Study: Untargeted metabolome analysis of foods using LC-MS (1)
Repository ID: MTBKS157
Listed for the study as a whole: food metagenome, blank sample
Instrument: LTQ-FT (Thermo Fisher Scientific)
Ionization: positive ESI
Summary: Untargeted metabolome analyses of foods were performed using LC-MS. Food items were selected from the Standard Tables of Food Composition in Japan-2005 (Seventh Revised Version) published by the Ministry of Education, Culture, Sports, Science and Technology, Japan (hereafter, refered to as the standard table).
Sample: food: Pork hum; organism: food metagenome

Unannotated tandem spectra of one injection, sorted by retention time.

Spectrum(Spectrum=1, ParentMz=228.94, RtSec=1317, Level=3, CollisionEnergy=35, data=[(183.07, 9), (201.07, 100)])

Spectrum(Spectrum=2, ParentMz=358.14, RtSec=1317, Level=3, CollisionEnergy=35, data=[(229.16, 26), (230.24, 7), (245.11, 16), (312.10, 39), (313.37, 5), (330.32, 15), (340.08, 100)])

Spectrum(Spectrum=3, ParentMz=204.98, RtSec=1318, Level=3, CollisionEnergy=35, data=[(121.48, 100)])

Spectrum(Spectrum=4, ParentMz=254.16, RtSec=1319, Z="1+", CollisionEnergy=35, data=[(194.09, 68), (195.04, 100), (212.17, 5), (237.09, 48)])

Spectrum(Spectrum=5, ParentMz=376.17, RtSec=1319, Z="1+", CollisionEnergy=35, data=[(148.10, 34), (201.04, 11), (229.10, 100), (263.17, 29), (358.20, 27)])

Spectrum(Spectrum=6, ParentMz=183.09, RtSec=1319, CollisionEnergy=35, data=[(128.99, 7), (141.88, 4), (146.81, 48), (164.98, 100)])

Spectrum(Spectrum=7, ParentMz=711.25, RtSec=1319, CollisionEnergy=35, data=[(367.23, 100), (369.09, 18), (518.38, 6), (565.20, 12), (613.33, 8), (636.11, 14), (692.67, 9), (693.43, 13), (695.83, 11)])

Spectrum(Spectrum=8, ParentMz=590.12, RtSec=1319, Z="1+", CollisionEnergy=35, data=[(246.27, 7), (309.22, 10), (324.89, 27), (328.86, 31), (345.81, 32), (439.05, 100), (442.22, 7), (443.14, 43), (457.31, 6), (474.47, 25), (492.62, 18), (499.78, 19), (514.00, 52), (545.43, 9), (546.66, 10), (566.40, 26), (572.32, 18)])

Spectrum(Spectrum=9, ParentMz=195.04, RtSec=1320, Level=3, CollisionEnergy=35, data=[(69.94, 4), (97.84, 7), (125.05, 13), (167.03, 100)])

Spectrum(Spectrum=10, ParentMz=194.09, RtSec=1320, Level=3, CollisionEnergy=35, data=[(97.02, 5), (166.13, 100), (176.11, 7)])

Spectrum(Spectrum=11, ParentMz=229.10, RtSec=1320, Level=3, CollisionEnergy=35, data=[(157.01, 8), (183.07, 26), (201.10, 100)])

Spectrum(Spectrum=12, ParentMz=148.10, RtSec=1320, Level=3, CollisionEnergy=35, data=[(102.04, 10), (129.93, 100)])

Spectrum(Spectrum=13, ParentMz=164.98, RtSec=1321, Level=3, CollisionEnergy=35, data=[(128.86, 26), (146.38, 7), (146.99, 100)])

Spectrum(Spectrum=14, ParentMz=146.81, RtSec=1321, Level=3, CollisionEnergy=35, data=[(68.97, 100), (98.95, 24), (110.84, 7), (128.94, 56)])

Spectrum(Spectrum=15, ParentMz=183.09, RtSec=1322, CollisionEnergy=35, data=[(128.97, 9), (141.89, 5), (146.93, 53), (164.97, 100)])

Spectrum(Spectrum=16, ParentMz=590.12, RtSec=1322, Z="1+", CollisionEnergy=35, data=[(240.60, 12), (416.55, 100), (420.88, 43), (438.88, 38), (464.41, 13), (484.55, 15), (572.17, 50)])

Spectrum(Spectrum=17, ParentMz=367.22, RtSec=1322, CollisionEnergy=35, data=[(204.99, 100), (206.13, 5), (254.27, 24), (346.31, 4)])

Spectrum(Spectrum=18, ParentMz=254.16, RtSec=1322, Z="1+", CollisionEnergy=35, data=[(194.07, 27), (195.07, 100), (196.17, 83), (213.22, 5), (221.27, 4), (237.23, 15), (238.24, 55)])

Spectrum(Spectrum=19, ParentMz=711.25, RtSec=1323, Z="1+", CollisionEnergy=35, data=[(367.33, 100), (561.34, 9), (564.22, 9), (596.69, 6), (629.45, 8), (692.31, 4), (693.28, 13)])

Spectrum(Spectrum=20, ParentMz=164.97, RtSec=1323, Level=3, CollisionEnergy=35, data=[(128.81, 28), (146.87, 100)])

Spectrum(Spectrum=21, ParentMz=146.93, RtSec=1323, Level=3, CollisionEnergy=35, data=[(68.91, 100), (80.48, 11), (82.89, 6), (110.85, 15), (129.01, 39)])

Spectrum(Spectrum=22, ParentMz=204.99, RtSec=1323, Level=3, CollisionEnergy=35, data=[(132.47, 100)])

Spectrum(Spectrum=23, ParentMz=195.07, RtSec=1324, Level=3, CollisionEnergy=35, data=[(70.10, 6), (98.03, 9), (124.88, 18), (149.89, 4), (166.06, 16), (167.12, 100), (177.82, 6)])

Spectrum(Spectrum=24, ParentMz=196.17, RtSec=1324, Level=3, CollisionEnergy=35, data=[(97.90, 15), (125.94, 13), (150.82, 4), (167.31, 24), (168.13, 100)])

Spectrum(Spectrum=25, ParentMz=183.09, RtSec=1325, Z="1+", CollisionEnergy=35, data=[(128.94, 10), (141.91, 6), (146.82, 52), (164.95, 100)])

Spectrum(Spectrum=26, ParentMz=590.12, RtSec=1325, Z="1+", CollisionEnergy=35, data=[(215.28, 6), (244.74, 18), (257.30, 11), (311.23, 14), (407.20, 4), (408.24, 6), (439.04, 100), (442.41, 15), (456.08, 18), (525.53, 12), (551.10, 33), (568.02, 8), (571.45, 26), (572.45, 41)])

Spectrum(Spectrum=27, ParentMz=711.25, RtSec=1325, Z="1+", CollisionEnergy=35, data=[(361.35, 5), (367.26, 100), (514.44, 16), (525.00, 7), (528.59, 6), (621.60, 7), (647.03, 5), (667.07, 9), (692.72, 15), (694.69, 7), (703.24, 5)])

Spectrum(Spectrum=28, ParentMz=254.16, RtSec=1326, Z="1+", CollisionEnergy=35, data=[(194.08, 42), (195.08, 100), (196.17, 64), (237.14, 22), (238.21, 43)])

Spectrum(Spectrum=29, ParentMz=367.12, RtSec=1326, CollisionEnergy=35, data=[(205.05, 100), (206.11, 5), (254.28, 5), (358.28, 7)])

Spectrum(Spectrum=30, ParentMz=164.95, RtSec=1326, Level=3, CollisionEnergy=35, data=[(129.03, 30), (146.87, 100)])

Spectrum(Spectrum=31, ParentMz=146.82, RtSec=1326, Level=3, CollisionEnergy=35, data=[(68.89, 100), (82.74, 8), (89.95, 5), (102.91, 16), (126.56, 24), (129.14, 8)])

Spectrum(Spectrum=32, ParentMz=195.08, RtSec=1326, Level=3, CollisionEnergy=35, data=[(97.96, 14), (125.19, 4), (125.96, 8), (167.06, 100), (168.37, 4)])

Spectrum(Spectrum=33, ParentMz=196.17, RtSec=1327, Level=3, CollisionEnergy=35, data=[(98.93, 9), (125.04, 7), (126.03, 8), (167.13, 8), (168.01, 100)])

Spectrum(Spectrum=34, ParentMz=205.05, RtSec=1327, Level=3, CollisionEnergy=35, data=[(67.08, 100), (104.75, 28), (196.92, 87)])

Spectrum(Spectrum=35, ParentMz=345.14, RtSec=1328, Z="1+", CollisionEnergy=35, data=[(182.88, 100), (198.86, 10), (211.12, 31), (257.27, 7), (268.19, 5), (293.49, 19), (336.79, 7)])

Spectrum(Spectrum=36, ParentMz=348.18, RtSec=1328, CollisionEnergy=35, data=[(136.09, 5), (229.05, 6), (243.17, 23), (312.24, 39), (330.13, 100)])

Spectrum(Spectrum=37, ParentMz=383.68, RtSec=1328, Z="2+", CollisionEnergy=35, data=[(261.05, 18), (289.46, 8), (302.48, 29), (334.43, 4), (365.14, 7), (375.06, 100), (405.38, 7), (506.39, 67), (507.32, 8), (585.30, 20), (602.31, 10), (603.54, 59), (604.53, 11), (620.45, 9)])

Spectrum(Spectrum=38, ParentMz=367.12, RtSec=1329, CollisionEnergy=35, data=[(205.09, 100), (254.21, 10), (355.50, 5)])

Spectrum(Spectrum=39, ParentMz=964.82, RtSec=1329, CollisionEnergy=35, data=[(704.68, 62), (865.65, 100)])

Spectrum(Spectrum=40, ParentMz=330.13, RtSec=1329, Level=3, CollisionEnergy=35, data=[(245.21, 6), (312.17, 100)])
